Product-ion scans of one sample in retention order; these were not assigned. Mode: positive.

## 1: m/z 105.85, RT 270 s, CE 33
strong (>30%): 105.92
weak (<5%): 88.06 60.00 86.97 88.97 76.87

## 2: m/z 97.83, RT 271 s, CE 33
strong (>30%): 97.81
weak (<5%): 68.85 94.79 54.91

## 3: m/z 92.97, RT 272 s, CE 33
strong (>30%): 92.86
weak (<5%): 64.03 78.97

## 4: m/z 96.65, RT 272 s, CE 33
strong (>30%): 95.94 96.97

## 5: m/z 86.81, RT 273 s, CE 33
strong (>30%): 86.88 85.90

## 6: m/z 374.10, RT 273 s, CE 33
strong (>30%): 357.10
medium (5-30%): 235.08 339.12 253.08
weak (<5%): 338.46 217.27

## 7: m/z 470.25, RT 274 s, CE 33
strong (>30%): 453.35

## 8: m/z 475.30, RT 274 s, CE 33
strong (>30%): 457.26 431.34 347.30
medium (5-30%): 239.07 458.29 432.55 443.23 444.88 459.45 439.46 414.49 389.60 405.00 270.99 277.07 385.58 428.52 421.24 413.17
weak (<5%): 451.18 162.92 309.04 259.25 382.03 308.20 397.16 287.21 337.38

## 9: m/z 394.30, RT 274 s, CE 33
strong (>30%): 377.11 209.15
medium (5-30%): 191.06

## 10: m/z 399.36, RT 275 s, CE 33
strong (>30%): 381.23 309.28 339.36 380.40 354.95 310.28 382.41 340.33
medium (5-30%): 281.22 325.41 338.58 366.21 313.45 282.18 307.24 352.70 374.84 336.21 269.31 367.58 295.40 314.48 379.32 355.62 211.40 368.30 384.62 218.92

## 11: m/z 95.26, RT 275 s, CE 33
strong (>30%): 93.89 94.94

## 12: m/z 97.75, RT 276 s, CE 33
strong (>30%): 98.00
weak (<5%): 68.97 54.82 95.07

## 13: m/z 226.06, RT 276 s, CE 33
strong (>30%): 209.04

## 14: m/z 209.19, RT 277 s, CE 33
strong (>30%): 134.09 135.00
medium (5-30%): 133.10 136.06

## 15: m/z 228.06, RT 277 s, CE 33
strong (>30%): 210.08
weak (<5%): 211.23

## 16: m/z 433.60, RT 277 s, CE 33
strong (>30%): 415.39 306.35
medium (5-30%): 416.13 388.18 231.07 293.39 401.30 389.43 414.42 413.39 404.38 319.28 402.30 397.21 372.07 155.14 277.11 333.32 370.46 386.52 198.36 233.21 390.32 411.25 232.14 284.38 281.77 276.32

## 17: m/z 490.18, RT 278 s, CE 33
strong (>30%): 473.23

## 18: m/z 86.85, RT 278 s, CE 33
strong (>30%): 86.95 85.93

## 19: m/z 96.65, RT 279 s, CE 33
strong (>30%): 96.84
weak (<5%): 68.96

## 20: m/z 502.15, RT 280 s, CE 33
strong (>30%): 287.29 269.22 449.28
medium (5-30%): 484.11 431.42 259.32 413.41 213.22 305.22 203.26 199.15 227.24
weak (<5%): 229.29 191.13 173.13 185.09 395.37 187.17 207.26 243.26 157.06 231.35 304.17 171.20 163.06 158.99 175.22 161.05

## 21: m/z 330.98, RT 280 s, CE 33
strong (>30%): 313.27 312.41 314.29
medium (5-30%): 257.23 284.36 298.30 121.94 295.15 270.24 252.84 303.29 285.39
weak (<5%): 135.15 133.93 296.02 266.75 104.95 294.24 297.18 259.62 283.21 193.98 316.44 164.01 280.71 300.23 241.98 246.44

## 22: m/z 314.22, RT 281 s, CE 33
strong (>30%): 192.17 135.09 134.05 193.09
medium (5-30%): 191.33 133.08
weak (<5%): 282.21 194.19 254.34 296.27 281.18

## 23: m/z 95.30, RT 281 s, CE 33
strong (>30%): 93.84 94.91

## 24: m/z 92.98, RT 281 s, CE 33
strong (>30%): 93.01
weak (<5%): 60.81 74.96 62.03

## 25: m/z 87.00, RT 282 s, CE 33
strong (>30%): 86.89
weak (<5%): 69.01

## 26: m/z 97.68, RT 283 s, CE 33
strong (>30%): 97.85
weak (<5%): 68.91 54.96

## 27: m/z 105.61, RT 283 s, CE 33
strong (>30%): 105.89
weak (<5%): 87.86 59.93 72.96 88.97 86.98 77.89 76.95

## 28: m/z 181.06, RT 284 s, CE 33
strong (>30%): 134.04 133.10 163.04
medium (5-30%): 134.98 132.46 148.99
weak (<5%): 161.89 160.91 163.95 148.00

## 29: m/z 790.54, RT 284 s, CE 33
strong (>30%): 605.58
medium (5-30%): 603.64
weak (<5%): 758.63 757.70

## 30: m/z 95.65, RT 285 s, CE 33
strong (>30%): 95.78 94.88

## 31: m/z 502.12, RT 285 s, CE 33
strong (>30%): 287.17 269.29
medium (5-30%): 305.09 449.40 229.19 259.22 466.45 243.24 483.26
weak (<5%): 467.09 431.47 191.15 172.98 231.16 448.57 221.08 207.24 203.11 227.04 163.07 465.24 484.29 245.36 199.16 382.67 161.05 213.36 470.49

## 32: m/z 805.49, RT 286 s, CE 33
strong (>30%): 643.36 773.42 611.36
medium (5-30%): 772.76
weak (<5%): 774.42 490.39 325.16 737.45 487.41 755.06 612.34 357.33 458.44

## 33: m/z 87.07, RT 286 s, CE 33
strong (>30%): 86.92
weak (<5%): 69.00

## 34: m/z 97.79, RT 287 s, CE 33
strong (>30%): 97.87
weak (<5%): 68.86 54.89 69.95

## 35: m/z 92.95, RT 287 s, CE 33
strong (>30%): 92.85
weak (<5%): 60.70 74.04

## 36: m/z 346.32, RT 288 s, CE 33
strong (>30%): 172.93 293.20 310.90 275.30
medium (5-30%): 155.10 213.01 328.29
weak (<5%): 257.23 329.17 195.10 327.37 108.97 300.25 235.11 239.28 137.15

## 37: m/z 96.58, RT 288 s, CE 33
strong (>30%): 96.80
weak (<5%): 79.01 55.03

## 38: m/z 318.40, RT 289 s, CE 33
strong (>30%): 256.28
medium (5-30%): 257.28 300.47
weak (<5%): 301.41

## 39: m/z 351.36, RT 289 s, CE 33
strong (>30%): 333.34 281.22 235.18
medium (5-30%): 334.37 253.17 282.30 315.37
weak (<5%): 236.12 254.10 263.05 351.12 150.82

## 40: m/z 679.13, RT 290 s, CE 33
strong (>30%): 351.31
medium (5-30%): 661.66 333.28 315.45 659.63 515.40 660.80 643.59 516.66
weak (<5%): 253.11 514.51 517.58 497.63 235.06 349.77 562.98 597.54 650.01 386.19 642.43 482.50 555.68 546.49 631.70 534.39 633.56 545.20 393.40

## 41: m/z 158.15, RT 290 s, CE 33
strong (>30%): 158.13 101.93
medium (5-30%): 116.06
weak (<5%): 139.05 90.90 102.92 56.86 140.07 141.03 141.98 73.93

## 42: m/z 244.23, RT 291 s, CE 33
strong (>30%): 226.16

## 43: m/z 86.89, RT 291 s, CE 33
strong (>30%): 86.95
weak (<5%): 68.96

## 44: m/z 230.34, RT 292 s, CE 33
strong (>30%): 212.23
medium (5-30%): 213.23
weak (<5%): 85.00 70.98 211.17 194.08 176.04

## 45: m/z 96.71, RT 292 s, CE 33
strong (>30%): 95.91 96.86

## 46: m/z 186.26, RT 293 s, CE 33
strong (>30%): 70.95 56.86 84.99
medium (5-30%): 169.09 167.11 153.11 99.01 168.09 110.01
weak (<5%): 154.01 112.78 71.82 148.99 126.90 158.08 139.12 98.22 142.93 157.12 159.23 145.06 68.89 86.03 151.07 58.04 122.92 170.05 82.97

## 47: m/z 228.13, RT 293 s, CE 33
strong (>30%): 193.13 211.20 175.23 210.19
weak (<5%): 158.89 151.16 108.91 95.05 97.00 132.93 119.11 147.06 134.99 115.07 110.97 127.05 129.13 195.01 155.20 137.08

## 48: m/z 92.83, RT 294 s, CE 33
strong (>30%): 92.88 91.85

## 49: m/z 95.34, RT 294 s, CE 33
strong (>30%): 94.84 93.87

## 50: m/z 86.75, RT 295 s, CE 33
strong (>30%): 86.90 85.95

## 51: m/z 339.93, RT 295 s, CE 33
strong (>30%): 321.43 303.43 322.31 320.58
medium (5-30%): 304.33 323.14 302.33 307.12 292.99 265.23 270.90 324.96 277.36 221.24 280.35 308.15 247.27 305.35 203.25 294.16 278.35 281.28 242.31 257.50 283.27 284.33 279.15 207.14

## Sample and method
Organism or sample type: Nicotiana tabacum
Material: leaf
Method: LC-MS positive ion mode, Thermo LTQ
Strain: White Burley
Dataset: M-CMV infected Nicotiana tabacum
